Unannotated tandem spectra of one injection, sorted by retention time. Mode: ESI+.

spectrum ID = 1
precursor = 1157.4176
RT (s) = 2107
514.2477 -- 13;
622.3860 -- 26;
623.5140 -- 7;
736.6194 -- 5;
784.5282 -- 9;
789.0035 -- 10;
794.0382 -- 30;
796.3935 -- 5;
862.3198 -- 6;
863.3315 -- 34;
864.2328 -- 100;
865.2655 -- 41;
876.4490 -- 8;
880.2495 -- 4;
885.8111 -- 9;
898.9805 -- 5;
943.7939 -- 5;
1022.5613 -- 9;
1058.7266 -- 8;
1059.9219 -- 6;
1061.0153 -- 10;
1076.7091 -- 5;
1083.4008 -- 7;
1107.9136 -- 6;
1109.0868 -- 10;
1109.9377 -- 7;
1121.5844 -- 7;
1132.9454 -- 6;
1133.8788 -- 8;
1134.6636 -- 13;
1137.0562 -- 12;
1137.7362 -- 9;
1138.8397 -- 9;
1141.9514 -- 11;
1154.9558 -- 16;
1155.9102 -- 10

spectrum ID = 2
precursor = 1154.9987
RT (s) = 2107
582.6453 -- 4;
737.3898 -- 4;
808.9744 -- 4;
985.6833 -- 4;
1063.7610 -- 6;
1071.0316 -- 13;
1085.5132 -- 8;
1107.5520 -- 8;
1126.1798 -- 11;
1133.9027 -- 16;
1134.9049 -- 14;
1136.1677 -- 9;
1151.8149 -- 100;
1152.8523 -- 62

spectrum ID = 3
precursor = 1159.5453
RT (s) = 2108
513.8417 -- 16;
622.2952 -- 46;
623.2300 -- 17;
653.7609 -- 11;
654.6924 -- 9;
784.3530 -- 10;
789.6335 -- 12;
794.0812 -- 87;
795.0047 -- 24;
796.3290 -- 16;
862.1773 -- 17;
863.5598 -- 63;
864.3344 -- 100;
865.0779 -- 53;
865.9120 -- 31;
867.1436 -- 13;
869.4250 -- 8;
881.1353 -- 12;
897.7371 -- 10;
898.7446 -- 20;
899.8259 -- 9;
900.6606 -- 20;
901.5659 -- 16;
902.8708 -- 9;
1023.9357 -- 14;
1024.6964 -- 19;
1060.6240 -- 58;
1061.5610 -- 41;
1062.7690 -- 31;
1063.8792 -- 22;
1064.7562 -- 13;
1091.6062 -- 40;
1092.7094 -- 14;
1141.6555 -- 18;
1142.7756 -- 16;
1156.9731 -- 11

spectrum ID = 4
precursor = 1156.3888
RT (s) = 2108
309.3551 -- 5;
406.4689 -- 7;
587.6457 -- 8;
619.2552 -- 14;
622.4813 -- 24;
649.9787 -- 5;
653.4971 -- 7;
717.5698 -- 13;
745.5172 -- 6;
784.5294 -- 10;
794.1499 -- 6;
854.1856 -- 7;
861.5418 -- 10;
862.5842 -- 7;
863.4329 -- 17;
864.2036 -- 100;
865.8455 -- 6;
875.7786 -- 9;
879.6826 -- 5;
886.7401 -- 8;
896.7054 -- 14;
910.0256 -- 7;
955.7483 -- 5;
960.9263 -- 7;
1039.7529 -- 12;
1076.0885 -- 10;
1085.6497 -- 12;
1092.1353 -- 9;
1093.8038 -- 6;
1107.7678 -- 12;
1118.6222 -- 12;
1136.8662 -- 10;
1138.1366 -- 10;
1140.5627 -- 9;
1145.9357 -- 14;
1153.9305 -- 53

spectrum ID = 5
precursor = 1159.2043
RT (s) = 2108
514.0043 -- 14;
552.1755 -- 12;
622.4576 -- 72;
623.5615 -- 29;
653.6600 -- 21;
654.6124 -- 11;
714.4797 -- 12;
784.4661 -- 9;
789.6035 -- 17;
794.2018 -- 85;
794.9952 -- 15;
861.9758 -- 22;
863.7610 -- 100;
864.4312 -- 91;
865.2410 -- 49;
866.1885 -- 37;
866.9321 -- 10;
868.9865 -- 11;
885.5071 -- 18;
898.6913 -- 41;
899.7161 -- 21;
900.7749 -- 22;
901.9835 -- 17;
1022.7083 -- 10;
1023.9487 -- 9;
1024.7346 -- 27;
1060.0437 -- 21;
1060.7686 -- 60;
1061.8140 -- 12;
1062.9307 -- 26;
1064.0043 -- 22;
1091.7046 -- 49;
1092.7500 -- 26;
1141.7992 -- 46;
1142.8888 -- 13;
1155.8894 -- 11

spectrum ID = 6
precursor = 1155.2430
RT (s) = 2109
378.7132 -- 5;
518.6558 -- 7;
622.6133 -- 5;
815.9789 -- 7;
825.6024 -- 4;
855.5229 -- 7;
862.1008 -- 8;
871.6085 -- 5;
900.0162 -- 6;
944.0374 -- 7;
1071.1052 -- 6;
1072.3850 -- 9;
1073.6663 -- 8;
1075.8040 -- 5;
1085.3307 -- 13;
1105.7749 -- 4;
1107.7914 -- 6;
1116.8470 -- 5;
1130.3936 -- 7;
1131.7325 -- 8;
1134.9985 -- 8;
1136.5153 -- 14;
1137.2239 -- 5;
1138.1636 -- 9;
1152.8599 -- 100

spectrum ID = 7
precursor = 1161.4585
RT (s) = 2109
622.4602 -- 28;
623.6319 -- 13;
719.6663 -- 12;
784.4949 -- 10;
789.7734 -- 23;
794.1680 -- 43;
795.0618 -- 31;
863.1844 -- 10;
864.4272 -- 43;
865.3426 -- 40;
866.1929 -- 12;
869.2263 -- 18;
870.2961 -- 16;
900.3724 -- 48;
901.4014 -- 32;
902.1055 -- 34;
902.7754 -- 31;
903.8403 -- 18;
904.9138 -- 16;
1022.7910 -- 11;
1023.7466 -- 13;
1024.7542 -- 33;
1061.9408 -- 23;
1062.6460 -- 87;
1063.9402 -- 100;
1064.8752 -- 60;
1066.0071 -- 20;
1066.9628 -- 18;
1091.8048 -- 56;
1092.6987 -- 24;
1093.6635 -- 10;
1141.8606 -- 33;
1142.6281 -- 32;
1143.8423 -- 31;
1144.7843 -- 10;
1159.0083 -- 11

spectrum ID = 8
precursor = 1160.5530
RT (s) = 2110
514.2219 -- 10;
552.1652 -- 11;
622.3648 -- 31;
623.5242 -- 8;
789.6699 -- 21;
794.0966 -- 68;
795.1807 -- 23;
861.7459 -- 8;
862.6999 -- 15;
864.1884 -- 100;
865.1657 -- 63;
865.9746 -- 15;
867.3295 -- 13;
869.0626 -- 23;
899.7357 -- 30;
900.7784 -- 29;
901.8493 -- 23;
902.9225 -- 17;
978.3078 -- 11;
1023.8954 -- 14;
1024.7771 -- 20;
1059.9247 -- 8;
1061.0007 -- 11;
1061.9736 -- 35;
1062.7947 -- 40;
1063.7565 -- 47;
1064.6726 -- 34;
1065.8435 -- 26;
1067.0127 -- 9;
1091.7203 -- 57;
1092.8289 -- 25;
1093.8453 -- 10;
1113.6609 -- 7;
1141.7715 -- 48;
1142.7974 -- 40;
1143.8525 -- 23

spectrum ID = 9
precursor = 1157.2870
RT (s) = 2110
272.2438 -- 4;
514.0243 -- 7;
586.0627 -- 5;
622.4133 -- 48;
623.3666 -- 10;
653.2939 -- 7;
784.4741 -- 16;
789.9876 -- 9;
794.0633 -- 20;
862.4229 -- 6;
863.3945 -- 23;
864.1187 -- 100;
865.1890 -- 24;
866.1216 -- 7;
881.5385 -- 9;
896.5633 -- 6;
897.6245 -- 4;
1058.7784 -- 10;
1124.6371 -- 5;
1137.0686 -- 4;
1139.3848 -- 7;
1146.6656 -- 6;
1154.8929 -- 13

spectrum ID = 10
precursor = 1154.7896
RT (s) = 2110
947.5222 -- 4;
990.1586 -- 5;
1130.5094 -- 5;
1133.9736 -- 6;
1135.2589 -- 5;
1151.8811 -- 100;
1153.0427 -- 32

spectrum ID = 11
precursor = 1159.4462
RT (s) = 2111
514.0002 -- 11;
622.4024 -- 36;
623.4636 -- 14;
654.7619 -- 9;
784.3771 -- 12;
789.5753 -- 6;
792.4053 -- 8;
793.5521 -- 14;
794.2565 -- 58;
795.1996 -- 15;
861.8379 -- 8;
862.5303 -- 6;
863.7570 -- 44;
864.3743 -- 100;
865.3659 -- 60;
866.2830 -- 19;
867.3489 -- 7;
898.7851 -- 16;
899.8880 -- 7;
900.7656 -- 12;
902.1655 -- 8;
1024.2175 -- 11;
1058.6512 -- 5;
1060.5480 -- 46;
1061.8552 -- 28;
1062.8430 -- 22;
1063.9902 -- 28;
1065.1006 -- 10;
1091.7737 -- 26;
1092.7668 -- 21;
1112.9172 -- 6;
1139.8031 -- 10;
1140.5192 -- 7;
1141.7266 -- 22;
1142.5984 -- 15;
1157.0602 -- 7

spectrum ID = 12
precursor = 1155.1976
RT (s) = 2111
893.9228 -- 6;
897.6194 -- 5;
978.7979 -- 10;
1029.8511 -- 5;
1071.3206 -- 7;
1072.7761 -- 6;
1078.1532 -- 7;
1093.7427 -- 4;
1107.6591 -- 20;
1116.2302 -- 6;
1121.9242 -- 8;
1132.1370 -- 9;
1134.9241 -- 13;
1137.4453 -- 6;
1143.7334 -- 11;
1145.7289 -- 5;
1152.9200 -- 100

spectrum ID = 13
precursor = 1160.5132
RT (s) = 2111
514.0617 -- 20;
622.4676 -- 41;
623.4987 -- 9;
785.7453 -- 10;
789.7665 -- 15;
790.7460 -- 9;
794.1400 -- 51;
795.1870 -- 26;
863.2805 -- 23;
864.0804 -- 100;
865.1517 -- 77;
866.2540 -- 21;
869.2672 -- 19;
885.7032 -- 10;
898.4089 -- 12;
899.3801 -- 34;
900.5473 -- 17;
901.8884 -- 54;
902.8578 -- 19;
1022.3105 -- 11;
1023.9987 -- 20;
1025.5496 -- 12;
1060.9049 -- 15;
1061.8362 -- 51;
1062.7469 -- 49;
1063.8662 -- 62;
1064.8298 -- 35;
1065.6779 -- 12;
1091.0112 -- 10;
1091.8152 -- 46;
1092.9163 -- 29;
1140.1744 -- 12;
1141.7513 -- 42;
1142.9639 -- 17;
1143.9006 -- 30;
1157.8346 -- 20

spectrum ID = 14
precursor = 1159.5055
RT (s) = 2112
406.4981 -- 7;
514.3038 -- 12;
622.5258 -- 50;
623.4656 -- 22;
653.6358 -- 12;
784.3270 -- 13;
789.7489 -- 7;
794.0673 -- 63;
795.2089 -- 20;
862.4282 -- 8;
863.6156 -- 36;
864.2722 -- 100;
865.3274 -- 79;
866.3133 -- 35;
869.0093 -- 9;
880.9616 -- 7;
885.3687 -- 9;
898.5776 -- 24;
899.6273 -- 9;
900.3022 -- 11;
901.9005 -- 11;
1022.8940 -- 7;
1023.9121 -- 8;
1024.8861 -- 11;
1060.1615 -- 20;
1060.8518 -- 33;
1062.1963 -- 23;
1062.8481 -- 29;
1063.9761 -- 32;
1065.0206 -- 11;
1091.7745 -- 38;
1092.7611 -- 24;
1139.7234 -- 8;
1141.9973 -- 34;
1142.9717 -- 15;
1157.1731 -- 10

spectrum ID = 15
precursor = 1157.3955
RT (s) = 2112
406.4019 -- 8;
513.9455 -- 7;
622.3619 -- 43;
623.3308 -- 8;
784.5711 -- 5;
792.0607 -- 5;
794.0135 -- 12;
862.4819 -- 6;
863.3942 -- 19;
864.2608 -- 100;
865.3118 -- 23;
880.4601 -- 5;
881.3353 -- 5;
1138.1157 -- 4

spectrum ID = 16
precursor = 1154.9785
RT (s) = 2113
406.3090 -- 6;
485.6909 -- 5;
857.8845 -- 5;
928.2459 -- 7;
947.6484 -- 5;
959.0359 -- 5;
975.9605 -- 5;
1016.1456 -- 5;
1070.7322 -- 6;
1074.1318 -- 7;
1086.2690 -- 4;
1086.9900 -- 4;
1107.9094 -- 6;
1117.7852 -- 9;
1129.4196 -- 7;
1132.9789 -- 8;
1133.9705 -- 6;
1134.8729 -- 4;
1136.4390 -- 9;
1138.6082 -- 10;
1140.6853 -- 7;
1144.0519 -- 10;
1151.9194 -- 100;
1152.8488 -- 46

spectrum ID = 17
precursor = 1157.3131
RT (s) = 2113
444.2014 -- 5;
513.9697 -- 12;
622.4081 -- 35;
623.4274 -- 17;
653.3748 -- 5;
784.6106 -- 10;
793.8261 -- 9;
794.4781 -- 21;
861.8657 -- 5;
863.6675 -- 65;
864.2951 -- 100;
865.3782 -- 32;
873.2457 -- 6;
880.9655 -- 6;
885.8514 -- 5;
896.6396 -- 6;
1006.9363 -- 6;
1058.8535 -- 13;
1089.9973 -- 8;
1133.3307 -- 11;
1138.3245 -- 7;
1139.6296 -- 11;
1154.3164 -- 5;
1155.1715 -- 10

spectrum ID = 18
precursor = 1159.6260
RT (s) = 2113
514.1605 -- 17;
552.3764 -- 13;
622.4767 -- 55;
623.3593 -- 25;
624.4894 -- 9;
653.8795 -- 14;
789.6973 -- 19;
793.6054 -- 21;
794.2257 -- 72;
795.3091 -- 23;
862.0143 -- 14;
863.3022 -- 37;
864.2450 -- 100;
865.3235 -- 58;
866.3040 -- 19;
867.7185 -- 9;
869.1976 -- 18;
883.2689 -- 9;
898.6567 -- 22;
899.6840 -- 21;
900.7188 -- 22;
902.0367 -- 17;
1024.0884 -- 25;
1024.8608 -- 12;
1059.6326 -- 13;
1060.8083 -- 38;
1061.9437 -- 36;
1062.8956 -- 24;
1063.9282 -- 39;
1064.8080 -- 10;
1091.7437 -- 38;
1092.8790 -- 19;
1139.9265 -- 9;
1141.8374 -- 29;
1142.7548 -- 14;
1143.7675 -- 12

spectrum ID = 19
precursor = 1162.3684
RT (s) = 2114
622.2582 -- 7;
623.4469 -- 5;
627.5951 -- 10;
789.6976 -- 25;
790.9199 -- 9;
794.1891 -- 16;
795.4882 -- 13;
798.9557 -- 10;
863.9734 -- 11;
865.1823 -- 20;
866.3052 -- 11;
868.7855 -- 28;
869.5185 -- 13;
870.2984 -- 7;
900.5721 -- 18;
901.8453 -- 51;
902.8389 -- 20;
903.7810 -- 12;
905.9404 -- 7;
1023.7991 -- 11;
1024.7251 -- 10;
1062.0264 -- 7;
1062.8461 -- 23;
1063.8800 -- 100;
1064.9119 -- 38;
1065.9365 -- 20;
1066.9220 -- 7;
1068.2218 -- 11;
1091.7672 -- 30;
1092.7491 -- 8;
1093.7939 -- 8;
1141.7893 -- 22;
1142.8218 -- 21;
1143.8373 -- 17;
1144.8497 -- 6;
1159.9142 -- 10

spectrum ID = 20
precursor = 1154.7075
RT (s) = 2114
1003.5589 -- 5;
1086.8628 -- 6;
1096.7699 -- 4;
1116.2863 -- 6;
1135.0034 -- 6;
1151.8938 -- 100;
1152.8616 -- 37

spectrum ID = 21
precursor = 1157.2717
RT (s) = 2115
406.4040 -- 6;
513.8096 -- 13;
622.3423 -- 45;
623.4141 -- 15;
784.3721 -- 15;
785.5037 -- 5;
793.7377 -- 13;
794.3950 -- 20;
795.9462 -- 5;
862.3355 -- 18;
863.1209 -- 8;
863.7789 -- 100;
864.3830 -- 77;
865.2134 -- 29;
880.9872 -- 6;
881.7392 -- 4;
896.7327 -- 12;
1058.4170 -- 8;
1077.0352 -- 6;
1139.8347 -- 6;
1145.9019 -- 6;
1153.9670 -- 4;
1154.8237 -- 8

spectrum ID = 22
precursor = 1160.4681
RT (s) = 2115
514.3820 -- 9;
622.5197 -- 26;
623.5229 -- 15;
789.6859 -- 16;
793.3026 -- 12;
794.2220 -- 51;
795.3098 -- 31;
862.9784 -- 13;
863.9994 -- 100;
864.9977 -- 35;
866.1225 -- 39;
867.3930 -- 13;
868.3719 -- 9;
869.2100 -- 23;
870.0188 -- 11;
898.2729 -- 15;
899.5090 -- 22;
900.5701 -- 17;
901.8632 -- 37;
902.8743 -- 17;
903.8225 -- 15;
1024.7240 -- 22;
1060.7639 -- 21;
1061.8246 -- 37;
1062.7717 -- 41;
1064.0071 -- 48;
1064.8518 -- 21;
1065.7914 -- 12;
1091.7366 -- 54;
1092.7206 -- 24;
1093.8065 -- 11;
1140.0573 -- 9;
1141.7629 -- 33;
1142.9299 -- 22;
1143.8440 -- 11;
1157.9553 -- 17

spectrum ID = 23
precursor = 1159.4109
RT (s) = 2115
514.0570 -- 16;
622.2823 -- 44;
623.2925 -- 27;
653.4047 -- 12;
654.6404 -- 10;
784.4457 -- 10;
785.5116 -- 16;
789.6536 -- 10;
792.6742 -- 11;
793.9980 -- 92;
795.1689 -- 15;
862.3236 -- 16;
863.5721 -- 41;
864.2206 -- 100;
865.1868 -- 94;
866.1850 -- 53;
867.5021 -- 10;
869.8157 -- 9;
880.7192 -- 9;
885.5403 -- 9;
886.4717 -- 12;
898.5152 -- 36;
899.6528 -- 23;
900.5641 -- 16;
901.9046 -- 15;
1024.7994 -- 10;
1060.6305 -- 42;
1061.7896 -- 19;
1062.9353 -- 15;
1063.9757 -- 16;
1091.8422 -- 59;
1092.7454 -- 13;
1134.2927 -- 13;
1141.8242 -- 36;
1142.9524 -- 19;
1159.3939 -- 10

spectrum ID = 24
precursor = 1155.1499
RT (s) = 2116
535.3536 -- 7;
588.4321 -- 4;
772.9260 -- 6;
793.4718 -- 6;
816.3164 -- 4;
848.6166 -- 5;
871.0153 -- 4;
882.5361 -- 5;
911.2101 -- 5;
1014.5746 -- 5;
1015.5967 -- 6;
1033.0110 -- 5;
1068.8768 -- 5;
1071.0923 -- 9;
1072.9224 -- 5;
1074.1262 -- 5;
1077.9318 -- 5;
1106.5308 -- 11;
1107.7399 -- 5;
1126.6011 -- 8;
1128.4231 -- 5;
1131.0802 -- 5;
1136.5106 -- 6;
1138.6085 -- 14;
1140.8397 -- 7;
1142.9548 -- 5;
1143.8693 -- 5;
1151.9253 -- 14;
1152.8636 -- 100

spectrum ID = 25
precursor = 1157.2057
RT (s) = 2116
406.4087 -- 6;
514.1899 -- 10;
622.3710 -- 39;
623.4041 -- 9;
784.4227 -- 12;
785.5182 -- 7;
791.6806 -- 4;
794.0610 -- 28;
795.0914 -- 7;
859.9733 -- 5;
862.4598 -- 9;
863.2576 -- 20;
864.1595 -- 100;
865.3698 -- 23;
896.6052 -- 4;
1058.6985 -- 8;
1059.7734 -- 5;
1139.0195 -- 5;
1154.1036 -- 6;
1154.9907 -- 7

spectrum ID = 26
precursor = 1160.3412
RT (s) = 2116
514.0858 -- 15;
622.3795 -- 43;
623.4503 -- 24;
627.5859 -- 12;
653.7007 -- 10;
789.5597 -- 21;
794.1416 -- 52;
795.3128 -- 28;
862.5352 -- 11;
863.6078 -- 52;
864.3773 -- 100;
865.2897 -- 36;
866.2044 -- 28;
867.0179 -- 15;
869.0015 -- 26;
870.1727 -- 20;
898.6431 -- 16;
899.8403 -- 26;
900.6196 -- 32;
901.9250 -- 43;
902.7834 -- 22;
1024.5066 -- 9;
1025.6727 -- 11;
1060.4050 -- 9;
1061.0748 -- 17;
1061.9031 -- 72;
1062.6838 -- 33;
1063.9155 -- 57;
1064.8052 -- 34;
1091.7869 -- 54;
1092.8748 -- 27;
1139.7899 -- 13;
1140.6555 -- 12;
1141.9081 -- 43;
1142.8988 -- 24;
1143.9084 -- 15

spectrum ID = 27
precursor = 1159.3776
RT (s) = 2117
406.3499 -- 8;
514.1683 -- 16;
622.5430 -- 57;
623.4454 -- 19;
653.4644 -- 8;
784.4760 -- 14;
789.7986 -- 11;
794.1657 -- 76;
795.1367 -- 18;
795.7415 -- 7;
862.2910 -- 9;
863.8420 -- 96;
864.4979 -- 88;
865.2861 -- 100;
866.2215 -- 44;
867.1304 -- 11;
869.0723 -- 8;
898.8093 -- 35;
899.9878 -- 10;
900.8686 -- 13;
901.6194 -- 13;
1024.8182 -- 7;
1059.5940 -- 9;
1060.6621 -- 51;
1061.8961 -- 24;
1062.8185 -- 20;
1064.1002 -- 17;
1089.2758 -- 7;
1090.9155 -- 9;
1091.7991 -- 37;
1092.8345 -- 15;
1139.8535 -- 10;
1140.6405 -- 8;
1141.7621 -- 20;
1142.7841 -- 16;
1145.3651 -- 7

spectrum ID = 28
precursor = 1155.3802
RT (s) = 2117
441.4498 -- 5;
609.8517 -- 5;
623.3322 -- 4;
678.0008 -- 9;
756.5829 -- 4;
769.8770 -- 5;
794.2283 -- 24;
856.7684 -- 4;
864.0469 -- 7;
864.6711 -- 4;
878.5317 -- 4;
924.5911 -- 11;
958.0647 -- 4;
968.7416 -- 8;
1020.8568 -- 5;
1054.6964 -- 6;
1062.7454 -- 5;
1064.1853 -- 6;
1065.8264 -- 7;
1082.2987 -- 5;
1085.8496 -- 4;
1087.4998 -- 11;
1092.8911 -- 6;
1104.0082 -- 6;
1126.0426 -- 7;
1126.7372 -- 13;
1131.0155 -- 7;
1133.9994 -- 9;
1138.1670 -- 12;
1143.8091 -- 6;
1146.0074 -- 15;
1152.9446 -- 100

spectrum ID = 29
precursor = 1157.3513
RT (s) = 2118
272.1215 -- 6;
406.4918 -- 4;
514.0978 -- 11;
622.3052 -- 55;
623.4188 -- 9;
784.4665 -- 13;
794.2014 -- 23;
795.1274 -- 6;
861.4561 -- 5;
862.5491 -- 12;
863.5298 -- 27;
864.2199 -- 100;
865.2656 -- 24;
866.0687 -- 6;
881.1999 -- 5;
1058.5742 -- 8;
1060.7183 -- 4;
1139.7374 -- 4;
1154.8921 -- 5

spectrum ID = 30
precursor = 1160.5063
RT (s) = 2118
513.9280 -- 20;
622.4416 -- 33;
623.5355 -- 17;
784.3441 -- 12;
789.1622 -- 11;
789.7695 -- 21;
793.5081 -- 16;
794.3058 -- 31;
795.1813 -- 19;
862.9130 -- 18;
864.1934 -- 100;
865.2589 -- 38;
866.3842 -- 17;
868.4145 -- 18;
869.2673 -- 22;
870.3147 -- 8;
899.0602 -- 10;
899.9962 -- 29;
901.7994 -- 29;
902.4202 -- 12;
1023.6802 -- 9;
1024.7673 -- 14;
1060.6735 -- 15;
1061.8953 -- 69;
1062.7291 -- 27;
1063.9254 -- 68;
1065.0134 -- 24;
1066.0490 -- 20;
1079.7959 -- 8;
1091.7878 -- 45;
1092.7676 -- 30;
1093.6173 -- 9;
1140.9191 -- 9;
1141.9056 -- 39;
1142.8428 -- 35;
1143.7476 -- 14

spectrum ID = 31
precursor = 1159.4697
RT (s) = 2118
514.0264 -- 23;
622.4127 -- 69;
623.3818 -- 44;
624.5199 -- 13;
784.5850 -- 15;
785.4959 -- 13;
793.5082 -- 25;
794.2473 -- 63;
795.0669 -- 28;
796.0139 -- 14;
862.3472 -- 30;
863.7896 -- 77;
864.4720 -- 100;
865.3165 -- 80;
866.4590 -- 90;
869.2828 -- 15;
897.8810 -- 22;
898.6511 -- 30;
899.9363 -- 27;
900.8803 -- 17;
902.0410 -- 11;
918.0228 -- 11;
1023.9708 -- 19;
1024.9083 -- 25;
1060.0604 -- 17;
1060.7183 -- 38;
1061.8167 -- 32;
1062.8306 -- 33;
1063.9397 -- 39;
1091.7063 -- 81;
1092.8929 -- 31;
1139.6418 -- 18;
1140.6757 -- 22;
1141.9332 -- 54;
1142.8556 -- 19;
1156.7527 -- 15

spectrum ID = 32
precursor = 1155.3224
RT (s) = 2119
371.1352 -- 7;
390.3925 -- 15;
567.8072 -- 10;
675.3696 -- 9;
771.7845 -- 10;
794.2261 -- 11;
796.4418 -- 12;
811.0258 -- 7;
837.5371 -- 11;
864.4030 -- 31;
878.7236 -- 7;
906.6606 -- 8;
929.6839 -- 7;
937.8865 -- 7;
941.7397 -- 25;
995.7180 -- 8;
1017.3152 -- 7;
1069.7947 -- 9;
1071.8718 -- 18;
1075.8110 -- 8;
1080.7339 -- 7;
1084.8328 -- 8;
1085.6914 -- 16;
1105.6161 -- 7;
1106.5905 -- 10;
1109.0690 -- 13;
1112.2377 -- 12;
1120.6522 -- 7;
1127.0277 -- 10;
1129.1796 -- 11;
1130.0142 -- 12;
1134.7671 -- 10;
1136.3557 -- 21;
1137.6331 -- 7;
1138.4904 -- 9;
1152.8749 -- 100

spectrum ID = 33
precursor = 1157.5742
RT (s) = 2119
513.9739 -- 7;
622.3138 -- 40;
623.3950 -- 17;
784.4939 -- 9;
794.1113 -- 31;
795.1384 -- 7;
862.0942 -- 8;
863.6005 -- 47;
864.3461 -- 100;
865.2365 -- 29;
881.4336 -- 5;
1058.6082 -- 13;
1059.8479 -- 7

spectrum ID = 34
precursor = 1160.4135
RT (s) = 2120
407.4835 -- 12;
514.0704 -- 9;
519.0403 -- 9;
622.3973 -- 39;
784.7934 -- 9;
789.6225 -- 15;
790.6326 -- 10;
794.0489 -- 36;
795.1550 -- 18;
862.5056 -- 7;
863.5909 -- 16;
864.2180 -- 100;
865.3471 -- 42;
866.3220 -- 11;
867.2980 -- 13;
869.2055 -- 14;
870.2520 -- 8;
898.8909 -- 15;
899.8445 -- 22;
900.6733 -- 17;
901.7803 -- 34;
902.8571 -- 20;
1024.0544 -- 14;
1060.5995 -- 15;
1061.8281 -- 44;
1062.7832 -- 40;
1063.9648 -- 47;
1065.0045 -- 20;
1091.7620 -- 32;
1092.7354 -- 26;
1093.6223 -- 8;
1119.2551 -- 8;
1140.8661 -- 9;
1141.7136 -- 26;
1143.2023 -- 16;
1158.0579 -- 13

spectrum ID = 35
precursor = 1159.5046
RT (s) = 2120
406.4658 -- 7;
513.7361 -- 6;
514.4478 -- 6;
622.4989 -- 37;
623.4858 -- 12;
653.3345 -- 9;
789.8197 -- 11;
793.7888 -- 20;
794.4187 -- 31;
795.2383 -- 11;
862.4628 -- 11;
863.2517 -- 20;
864.2368 -- 100;
865.3572 -- 56;
866.3113 -- 19;
880.9820 -- 8;
885.6863 -- 7;
898.4547 -- 7;
899.6375 -- 16;
900.7208 -- 10;
901.9047 -- 11;
1023.8967 -- 10;
1024.7913 -- 8;
1060.5099 -- 28;
1061.8301 -- 31;
1062.8635 -- 22;
1063.8898 -- 13;
1064.9979 -- 12;
1091.6853 -- 29;
1092.7885 -- 15;
1134.0400 -- 10;
1139.8496 -- 12;
1140.8792 -- 11;
1141.7809 -- 12;
1142.6125 -- 16;
1157.9219 -- 7

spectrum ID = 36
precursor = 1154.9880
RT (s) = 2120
794.4777 -- 5;
943.0063 -- 6;
944.6484 -- 6;
1012.0696 -- 6;
1017.7910 -- 6;
1066.2043 -- 6;
1072.0961 -- 14;
1078.0601 -- 6;
1093.9790 -- 5;
1101.0278 -- 5;
1108.8492 -- 8;
1109.8004 -- 12;
1118.3218 -- 6;
1123.1216 -- 5;
1133.7639 -- 15;
1134.8571 -- 5;
1136.8364 -- 6;
1139.0056 -- 7;
1139.7576 -- 6;
1151.9014 -- 100;
1152.9996 -- 47

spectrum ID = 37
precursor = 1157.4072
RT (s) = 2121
272.1283 -- 5;
513.2408 -- 4;
514.0842 -- 9;
621.7275 -- 4;
622.3709 -- 58;
623.2479 -- 13;
653.5714 -- 6;
784.2292 -- 8;
785.2131 -- 5;
793.9759 -- 28;
795.1423 -- 10;
859.3477 -- 6;
862.4531 -- 10;
863.5956 -- 47;
864.2757 -- 100;
865.1463 -- 37;
866.0961 -- 4;
881.0796 -- 4;
896.8076 -- 11;
897.6948 -- 4;
1058.7760 -- 9;
1059.8541 -- 6;
1138.7590 -- 5;
1139.6880 -- 4

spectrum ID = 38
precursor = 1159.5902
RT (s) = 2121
513.9126 -- 14;
622.3069 -- 44;
623.2042 -- 21;
624.2737 -- 7;
653.5103 -- 9;
784.5446 -- 11;
785.5416 -- 7;
789.5826 -- 19;
794.1918 -- 85;
795.4570 -- 15;
863.3451 -- 33;
864.3235 -- 100;
865.4150 -- 66;
866.3093 -- 41;
867.4759 -- 7;
868.8378 -- 6;
869.4714 -- 7;
881.4528 -- 7;
885.6059 -- 8;
898.8571 -- 35;
899.8616 -- 17;
900.7066 -- 16;
901.8602 -- 11;
1022.6069 -- 10;
1023.8745 -- 13;
1024.8263 -- 13;
1060.5787 -- 44;
1061.7029 -- 49;
1062.9025 -- 18;
1064.0126 -- 31;
1091.7161 -- 36;
1092.8436 -- 17;
1140.1460 -- 24;
1141.2539 -- 29;
1142.0441 -- 28;
1158.0485 -- 8

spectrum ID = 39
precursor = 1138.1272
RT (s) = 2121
343.2289 -- 10;
353.3882 -- 10;
553.3759 -- 7;
599.3311 -- 11;
622.4896 -- 11;
784.4670 -- 25;
795.2542 -- 13;
796.1634 -- 17;
797.5422 -- 15;
799.8270 -- 8;
801.9031 -- 13;
862.6310 -- 21;
894.7905 -- 14;
907.7896 -- 14;
975.1591 -- 22;
1007.4968 -- 11;
1051.0715 -- 18;
1056.5791 -- 100;
1057.7069 -- 16;
1058.8889 -- 18;
1069.1022 -- 19;
1070.0408 -- 42;
1070.8850 -- 19;
1072.0470 -- 12;
1086.1548 -- 11;
1091.6296 -- 7;
1100.8521 -- 10;
1101.9718 -- 62;
1102.9495 -- 34;
1104.0643 -- 38;
1106.9872 -- 8;
1112.7118 -- 10;
1114.8606 -- 11;
1118.9968 -- 8;
1120.5276 -- 8;
1135.8340 -- 24

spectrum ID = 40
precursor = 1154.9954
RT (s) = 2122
856.6985 -- 4;
966.8057 -- 4;
989.7604 -- 9;
1054.5764 -- 7;
1070.4495 -- 11;
1073.9038 -- 8;
1084.6440 -- 9;
1085.7732 -- 8;
1086.5774 -- 11;
1087.9299 -- 9;
1106.3391 -- 5;
1107.5493 -- 10;
1108.5321 -- 5;
1113.2909 -- 9;
1118.4995 -- 4;
1124.9697 -- 6;
1133.9487 -- 6;
1134.9492 -- 8;
1136.4519 -- 28;
1140.1587 -- 11;
1141.8357 -- 5;
1144.0083 -- 12;
1151.9159 -- 100;
1152.9978 -- 24

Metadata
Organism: Halococcoides cellulosivorans
MS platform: LTQ XL
Setting: hypersaline lake isolate
Material: archaeal biomass lipid extract
Dataset: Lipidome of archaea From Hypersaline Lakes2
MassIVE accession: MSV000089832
